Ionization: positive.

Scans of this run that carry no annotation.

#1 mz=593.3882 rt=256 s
(121.1017, 3) (137.0650, 5)
(191.1049, 3) (232.1364, 4)
(335.2117, 3) (360.1797, 3)
(461.1904, 3) (590.3123, 3)
(591.3131, 11) (593.3867, 100)

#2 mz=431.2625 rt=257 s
(119.0853, 7) (123.0797, 6)
(139.0710, 5) (191.0908, 5)
(215.1067, 6) (277.1452, 5)
(368.1591, 5) (429.1870, 5)
(429.2474, 7) (431.2606, 100)

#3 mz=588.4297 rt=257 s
(109.1004, 41) (233.1588, 35)
(291.2153, 44) (317.1919, 35)
(333.1704, 41) (385.1641, 37)
(571.4100, 44) (586.0549, 46)
(586.2753, 42) (588.4357, 100)

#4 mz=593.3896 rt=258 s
(266.1430, 3) (267.1526, 3)
(277.1233, 3) (369.1718, 2)
(393.2263, 3) (401.2224, 2)
(590.3030, 2) (591.2673, 4)
(591.3152, 16) (593.3879, 100)

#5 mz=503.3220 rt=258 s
(113.0604, 7) (143.1025, 6)
(175.1135, 7) (227.1288, 9)
(232.1257, 7) (373.2496, 6)
(469.2689, 8) (482.3270, 7)
(501.2763, 8) (503.3159, 100)

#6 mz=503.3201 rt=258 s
(115.0515, 2) (143.0750, 2)
(216.0054, 2) (231.1225, 2)
(285.1545, 2) (358.0508, 2)
(483.3531, 3) (501.2419, 2)
(501.2878, 9) (503.3207, 100)

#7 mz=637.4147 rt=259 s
(119.0429, 4) (145.1028, 4)
(308.1906, 6) (322.1352, 4)
(351.1786, 4) (365.1973, 5)
(546.3171, 5) (635.3109, 6)
(635.3783, 15) (637.4110, 100)

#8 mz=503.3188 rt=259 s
(109.0627, 3) (133.0947, 3)
(143.0850, 3) (144.0787, 2)
(147.1173, 2) (209.1563, 4)
(227.1280, 3) (469.3472, 2)
(501.2552, 5) (503.3180, 100)

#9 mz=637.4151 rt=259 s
(177.1083, 5) (181.0566, 4)
(367.1013, 8) (395.1273, 5)
(420.2665, 5) (461.2072, 4)
(634.3560, 5) (635.2952, 4)
(635.3831, 22) (637.4080, 100)

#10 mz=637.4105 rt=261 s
(165.0897, 8) (175.0736, 10)
(250.1540, 7) (351.2099, 10)
(365.1916, 7) (391.2079, 7)
(469.1435, 7) (634.3604, 11)
(635.3786, 23) (637.4092, 100)

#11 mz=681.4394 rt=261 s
(193.1568, 7) (195.0946, 5)
(308.1180, 5) (409.2218, 6)
(678.4139, 5) (678.4760, 6)
(679.2917, 5) (679.3645, 9)
(679.3974, 11) (681.4393, 100)

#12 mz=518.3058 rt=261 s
(255.1715, 58) (279.0561, 56)
(305.1761, 59) (339.2144, 58)
(349.1632, 56) (477.2828, 68)
(481.2245, 56) (501.2915, 59)
(502.2600, 100) (503.2948, 76)

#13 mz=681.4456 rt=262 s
(149.1347, 6) (167.0690, 6)
(304.1743, 6) (390.1656, 6)
(469.2753, 6) (528.1381, 6)
(661.3337, 8) (679.3223, 6)
(679.3688, 14) (681.4366, 100)

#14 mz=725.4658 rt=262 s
(234.1517, 6) (311.1842, 6)
(392.0557, 7) (413.1036, 6)
(430.1586, 7) (448.1094, 6)
(509.1342, 7) (722.3510, 7)
(722.4360, 7) (725.4657, 100)

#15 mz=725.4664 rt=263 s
(151.0780, 9) (321.1760, 6)
(323.1347, 6) (643.3022, 6)
(722.3625, 6) (722.4368, 8)
(723.3471, 9) (723.3958, 8)
(723.4910, 6) (725.4653, 100)

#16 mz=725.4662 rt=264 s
(177.1638, 16) (184.0712, 19)
(383.1874, 12) (412.0646, 16)
(446.6822, 13) (541.3160, 12)
(578.1068, 21) (723.3742, 13)
(723.4771, 18) (725.4667, 100)

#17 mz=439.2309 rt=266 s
(109.0641, 9) (229.0789, 8)
(229.1519, 7) (267.1147, 7)
(285.0173, 7) (312.1179, 12)
(436.2778, 6) (437.2198, 8)
(437.2748, 20) (439.2299, 100)

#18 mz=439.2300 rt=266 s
(123.0450, 5) (139.1088, 6)
(293.1353, 5) (294.1118, 12)
(312.1248, 15) (423.1304, 8)
(436.2711, 11) (437.1914, 5)
(437.2566, 15) (439.2295, 100)

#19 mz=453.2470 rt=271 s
(110.9754, 13) (117.0858, 12)
(193.1510, 13) (205.1220, 18)
(261.0499, 12) (263.0913, 12)
(439.2626, 12) (451.1836, 13)
(451.2570, 37) (453.2455, 100)

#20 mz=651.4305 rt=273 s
(99.0821, 4) (239.0589, 4)
(285.1525, 4) (332.1033, 4)
(335.2017, 5) (387.1630, 4)
(575.1873, 5) (649.3510, 10)
(649.4092, 6) (651.4255, 100)

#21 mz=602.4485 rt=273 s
(175.1285, 32) (227.1264, 64)
(373.2026, 31) (585.4059, 42)
(586.4185, 26) (599.2422, 29)
(599.3214, 32) (600.3138, 40)
(600.3542, 32) (602.4445, 100)

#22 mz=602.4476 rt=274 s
(117.0903, 69) (175.0753, 44)
(175.1095, 45) (227.0629, 57)
(251.1258, 42) (285.0186, 46)
(585.4250, 100) (599.3094, 71)
(600.2368, 63) (602.4537, 77)

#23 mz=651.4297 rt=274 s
(183.0577, 3) (221.1544, 2)
(335.1826, 4) (465.2128, 3)
(465.2441, 3) (617.3719, 3)
(648.3708, 3) (649.3815, 10)
(649.4430, 3) (651.4297, 100)

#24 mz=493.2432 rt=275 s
(119.0838, 5) (179.0946, 5)
(221.1544, 7) (271.0841, 5)
(327.1184, 5) (477.3355, 6)
(490.2925, 14) (491.2233, 8)
(491.2956, 7) (493.2392, 100)

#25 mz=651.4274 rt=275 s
(213.1023, 8) (217.1336, 6)
(227.1271, 11) (261.1566, 7)
(630.3683, 8) (633.3758, 6)
(648.4269, 6) (649.3653, 10)
(649.4120, 12) (651.4327, 100)

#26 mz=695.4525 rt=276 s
(213.1322, 6) (295.1427, 3)
(323.0906, 5) (385.1456, 4)
(448.0630, 4) (661.3566, 4)
(692.4147, 4) (693.3051, 3)
(693.3945, 9) (695.4536, 100)

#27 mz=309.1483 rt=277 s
(129.0710, 9) (137.0588, 22)
(162.0667, 23) (178.0806, 10)
(185.0981, 13) (235.0759, 11)
(278.1183, 9) (291.1934, 10)
(307.1881, 24) (309.1498, 100)

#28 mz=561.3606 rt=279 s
(227.1321, 5) (359.1918, 3)
(363.2245, 4) (381.2747, 3)
(447.2776, 4) (505.2935, 3)
(558.3050, 4) (559.2840, 4)
(559.3265, 14) (561.3561, 100)

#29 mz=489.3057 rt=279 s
(115.0741, 5) (173.0718, 6)
(175.1105, 5) (321.8428, 5)
(411.1262, 5) (429.2355, 7)
(433.2015, 5) (487.2615, 10)
(487.2946, 8) (489.3004, 100)

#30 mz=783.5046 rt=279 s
(165.0915, 9) (184.0780, 13)
(377.1490, 10) (389.2617, 9)
(419.1783, 14) (509.5793, 10)
(759.3943, 9) (779.5481, 29)
(781.4039, 14) (783.5062, 100)

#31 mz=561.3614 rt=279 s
(123.0802, 3) (235.0871, 3)
(319.1985, 4) (333.2002, 3)
(371.2099, 3) (383.2986, 3)
(445.2552, 4) (503.3196, 3)
(559.3224, 15) (561.3607, 100)

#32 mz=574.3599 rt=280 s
(93.0689, 75) (101.0582, 85)
(141.0967, 90) (227.0919, 75)
(279.1890, 77) (505.3562, 100)
(554.2915, 75) (558.3629, 75)
(571.2964, 87) (571.3636, 81)

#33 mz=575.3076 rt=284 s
(213.1129, 28) (227.1285, 100)
(228.1339, 25) (387.2025, 38)
(401.2191, 23) (415.2312, 40)
(539.2833, 65) (540.2863, 47)
(557.2931, 33) (573.3025, 31)

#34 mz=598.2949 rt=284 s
(167.1112, 44) (227.1269, 35)
(280.1612, 29) (315.0012, 28)
(380.2015, 28) (409.1752, 56)
(409.2115, 36) (595.3421, 100)
(596.3486, 51) (598.2947, 73)

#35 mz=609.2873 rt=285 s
(141.0856, 7) (365.1362, 7)
(423.1996, 8) (435.2010, 8)
(593.3261, 7) (606.3080, 8)
(606.3911, 10) (607.3341, 13)
(607.3869, 12) (609.2899, 100)

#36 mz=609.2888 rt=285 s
(129.0399, 11) (171.1006, 11)
(254.2583, 13) (306.1729, 11)
(354.2596, 11) (359.2331, 14)
(421.1833, 15) (562.7581, 11)
(607.3088, 44) (609.2899, 100)

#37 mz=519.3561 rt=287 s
(133.0876, 22) (143.1007, 18)
(171.0777, 21) (219.0923, 19)
(271.2037, 18) (285.2084, 18)
(405.2478, 19) (425.2467, 24)
(517.2757, 91) (517.3152, 100)

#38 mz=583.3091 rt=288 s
(143.1049, 5) (227.1358, 3)
(373.2311, 4) (395.2050, 14)
(409.2204, 7) (423.1905, 3)
(580.3309, 4) (581.2910, 4)
(581.3277, 7) (583.3111, 100)

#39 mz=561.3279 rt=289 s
(125.0969, 30) (213.1131, 43)
(227.1261, 40) (355.2097, 30)
(373.2206, 35) (387.2343, 63)
(401.2185, 32) (543.3138, 31)
(559.3354, 84) (561.3360, 100)

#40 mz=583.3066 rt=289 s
(205.1239, 9) (395.1992, 21)
(409.2288, 14) (453.2536, 9)
(558.0182, 11) (562.3528, 11)
(580.3290, 18) (581.3181, 25)
(581.3633, 15) (583.3121, 100)

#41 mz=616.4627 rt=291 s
(117.0880, 34) (247.9319, 32)
(269.9359, 28) (331.9518, 28)
(393.9695, 40) (413.9763, 38)
(475.9938, 42) (540.0042, 100)
(558.0117, 44) (616.4668, 50)

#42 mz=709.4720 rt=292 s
(184.0751, 7) (267.0359, 6)
(267.1230, 4) (363.2187, 4)
(389.2340, 4) (706.6507, 4)
(707.3312, 4) (707.3762, 5)
(707.4542, 10) (709.4742, 100)

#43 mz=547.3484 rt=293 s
(125.0947, 52) (171.1006, 59)
(359.2436, 38) (369.2300, 43)
(387.2373, 71) (388.2414, 58)
(511.3292, 35) (529.3329, 70)
(545.3431, 72) (547.3561, 100)

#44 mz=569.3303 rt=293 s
(121.0627, 6) (222.0972, 7)
(227.1288, 8) (245.1451, 8)
(399.2395, 6) (409.2203, 25)
(566.3100, 7) (567.2766, 10)
(567.3179, 14) (569.3340, 100)

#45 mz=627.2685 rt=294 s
(213.1097, 9) (227.0615, 15)
(227.1190, 11) (245.0719, 14)
(263.0799, 11) (471.1942, 8)
(541.9944, 11) (624.0361, 100)
(625.3388, 13) (627.2667, 41)

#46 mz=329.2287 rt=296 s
(113.0618, 9) (125.0964, 10)
(159.1258, 9) (169.0450, 10)
(181.1035, 9) (215.1478, 8)
(261.0390, 9) (294.2127, 9)
(309.1215, 12) (329.2290, 100)

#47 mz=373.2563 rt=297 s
(76.9688, 3) (129.0576, 4)
(309.0127, 4) (325.0928, 3)
(327.1887, 3) (349.0002, 7)
(353.1775, 4) (356.2325, 5)
(371.2778, 7) (373.2564, 100)

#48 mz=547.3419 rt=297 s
(163.0435, 2) (191.1037, 2)
(193.1227, 2) (223.0807, 2)
(301.1118, 2) (333.1978, 3)
(513.3043, 2) (545.2874, 4)
(545.3444, 11) (547.3464, 100)

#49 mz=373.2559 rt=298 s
(81.0685, 10) (83.0479, 6)
(93.0695, 7) (137.0560, 7)
(155.1091, 6) (167.0218, 5)
(313.1848, 6) (348.9973, 7)
(357.1971, 6) (373.2568, 100)

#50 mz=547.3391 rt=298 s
(123.0792, 33) (133.0951, 21)
(135.1205, 19) (387.2425, 29)
(473.3716, 20) (493.3161, 19)
(508.3464, 19) (527.3138, 19)
(545.3094, 63) (545.3447, 100)

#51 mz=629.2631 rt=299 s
(225.0172, 26) (227.1310, 26)
(243.0328, 26) (261.0408, 77)
(299.0568, 20) (367.1408, 22)
(387.2463, 23) (439.1676, 20)
(627.2431, 17) (629.2626, 100)

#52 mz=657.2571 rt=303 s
(117.0910, 18) (225.0214, 22)
(227.1259, 77) (261.0422, 71)
(413.1266, 28) (415.2401, 31)
(469.1526, 72) (471.2579, 21)
(641.3499, 23) (657.2581, 100)

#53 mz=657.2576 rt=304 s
(117.0909, 26) (225.0198, 19)
(227.1275, 59) (243.0327, 50)
(261.0421, 94) (299.0582, 19)
(413.1251, 34) (469.1497, 65)
(471.2577, 22) (657.2548, 100)

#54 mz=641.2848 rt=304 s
(227.1261, 30) (245.0681, 26)
(263.0780, 17) (335.2215, 10)
(453.1804, 26) (471.1991, 11)
(638.3223, 14) (638.3692, 9)
(639.3341, 17) (641.2848, 100)

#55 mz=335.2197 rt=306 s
(139.1047, 4) (143.1081, 4)
(263.0803, 4) (265.1219, 4)
(269.1903, 4) (294.2440, 10)
(333.0811, 5) (333.1682, 6)
(333.2019, 17) (335.2204, 100)

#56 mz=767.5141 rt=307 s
(184.0722, 4) (233.1763, 3)
(370.1870, 3) (387.2146, 4)
(397.2136, 4) (732.4329, 3)
(764.4372, 3) (765.3912, 7)
(765.4756, 4) (767.5151, 100)

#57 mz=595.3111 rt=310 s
(143.1072, 14) (225.1446, 13)
(227.1320, 13) (277.1788, 12)
(547.7521, 11) (581.3287, 13)
(591.3735, 11) (592.3790, 33)
(593.3671, 66) (595.3101, 100)

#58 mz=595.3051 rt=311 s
(213.0173, 12) (237.1548, 9)
(286.2489, 9) (407.2008, 19)
(413.3382, 10) (551.2266, 10)
(575.3011, 10) (592.3802, 53)
(593.3535, 39) (595.3116, 100)

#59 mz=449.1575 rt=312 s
(178.9846, 13) (405.1605, 19)
(408.1245, 15) (421.1376, 26)
(426.1421, 100) (427.1386, 14)
(428.1722, 23) (444.1529, 50)
(446.3224, 22) (447.2967, 14)

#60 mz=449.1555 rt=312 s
(403.1149, 9) (421.1365, 40)
(426.1374, 100) (427.1447, 13)
(442.1643, 11) (444.1527, 78)
(447.2718, 11) (447.3067, 9)
(447.3353, 10) (449.1608, 10)
